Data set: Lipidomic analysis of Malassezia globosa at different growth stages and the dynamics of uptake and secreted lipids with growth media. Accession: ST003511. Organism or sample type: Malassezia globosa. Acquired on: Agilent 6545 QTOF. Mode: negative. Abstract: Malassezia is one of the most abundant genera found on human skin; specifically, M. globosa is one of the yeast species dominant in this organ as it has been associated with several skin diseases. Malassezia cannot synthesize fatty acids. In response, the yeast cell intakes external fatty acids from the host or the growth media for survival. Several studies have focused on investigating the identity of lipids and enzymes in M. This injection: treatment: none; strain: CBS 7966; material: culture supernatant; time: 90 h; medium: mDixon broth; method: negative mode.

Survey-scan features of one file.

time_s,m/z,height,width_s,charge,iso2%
1472,486.313,1.1e4,6,-,-
1472,458.316,4.0e3,5,-,-
1472,240.061,2.8e3,16,-,-
1473,165.041,1.1e4,27,-,-
1473,319.100,3.6e3,4,-,-
1474,130.000,6.8e3,81,-,-
1474,305.048,4.3e3,11,-,-
1474,144.052,4.1e3,4,-,-
1474,105.017,4.8e3,6,-,-
1474,289.058,3.3e3,5,-,-
1475,291.051,1.4e4,5,-,-
1475,204.997,8.4e3,22,-,-
1475,304.051,3.8e3,13,-,-
1475,219.049,1.6e4,6,-,-
1476,297.048,9.4e3,9,-,-
1476,729.618,4.4e3,54,-,-
1476,223.029,1.5e4,26,-,-
1476,103.002,3.2e3,16,-,-
1477,224.029,2.8e3,8,-,-
1477,149.009,2.9e3,4,-,-
1478,488.313,5.0e3,4,-,-
1478,565.380,7.1e3,38,-,-
1478,293.178,4.4e3,42,-,-
1479,487.310,1.5e4,5,-,-
1479,486.314,7.2e3,5,-,-
1479,453.290,4.4e3,33,1,-
1479,458.315,3.0e3,4,-,-
1479,239.060,1.2e4,34,-,-
1480,313.079,8.3e3,35,-,-
1481,289.059,3.4e3,3,-,-
1482,318.103,2.8e3,4,-,-
1484,730.621,2.8e3,20,-,-
1484,459.315,3.9e3,3,-,-
1485,486.314,4.8e3,3,-,-
1485,452.296,4.3e3,29,-,-
1486,451.293,1.0e4,44,-,-
1491,746.615,3.4e3,63,-,-
1492,290.055,1.0e4,31,-,-
1493,745.612,6.3e3,84,-,-
1503,128.999,3.0e3,5,-,-
1503,205.053,1.2e4,98,-,-
1503,204.056,3.9e3,59,-,-
1509,277.055,4.0e3,12,-,-
1569,1033.988,1.4e5,75,1,4
1579,248.960,2.9e3,15,-,-
1580,1033.988,1.1e5,50,-,-
1608,112.986,1.3e4,127,-,-
1609,459.315,5.1e3,5,-,-
1609,445.318,3.0e3,21,-,-
1610,458.318,3.0e3,6,-,-
1613,311.169,3.3e3,15,-,-
1613,325.185,3.2e3,30,-,-
1617,755.625,3.3e3,12,1,35
1617,293.179,3.2e3,27,-,-
1618,143.901,2.9e3,19,-,-
1619,487.310,7.4e4,18,1,8
1620,132.923,6.4e3,23,1,-
1620,417.323,3.7e3,15,-,-
1622,486.313,3.5e4,18,-,-
1623,485.317,4.7e3,15,-,-
1623,516.324,3.1e3,19,-,-
1626,531.318,2.9e3,18,-,-
1626,515.323,7.4e3,18,-,-
1627,461.311,1.2e4,17,-,-
1628,462.314,3.5e3,16,-,-
1628,460.314,5.6e3,16,-,-
1629,115.920,7.1e3,28,-,-
1629,514.326,5.1e3,17,-,-
1633,104.997,5.8e3,29,-,-
1634,104.001,3.3e3,26,-,-
1635,130.017,4.3e3,29,-,-
1637,204.017,3.7e3,25,-,-
1637,159.009,9.3e3,34,-,-
1637,158.012,6.6e3,35,-,-
1642,131.014,6.1e3,35,-,-
1642,205.014,3.7e3,37,-,-
1644,202.019,2.8e3,22,-,-
1645,133.009,6.0e3,51,-,-
1645,149.004,3.4e3,14,-,-
1646,161.004,2.9e3,11,-,-
1647,203.016,2.9e3,33,-,-
1650,132.013,4.5e3,37,-,-
1664,125.900,4.2e3,43,-,-
1697,135.005,4.0e3,61,-,-
1701,1033.988,7.9e4,79,-,-
1720,134.008,3.5e3,15,-,-
1808,1033.988,7.4e4,107,-,-
1816,966.001,9.8e4,108,-,-
1841,967.004,2.0e4,108,-,-
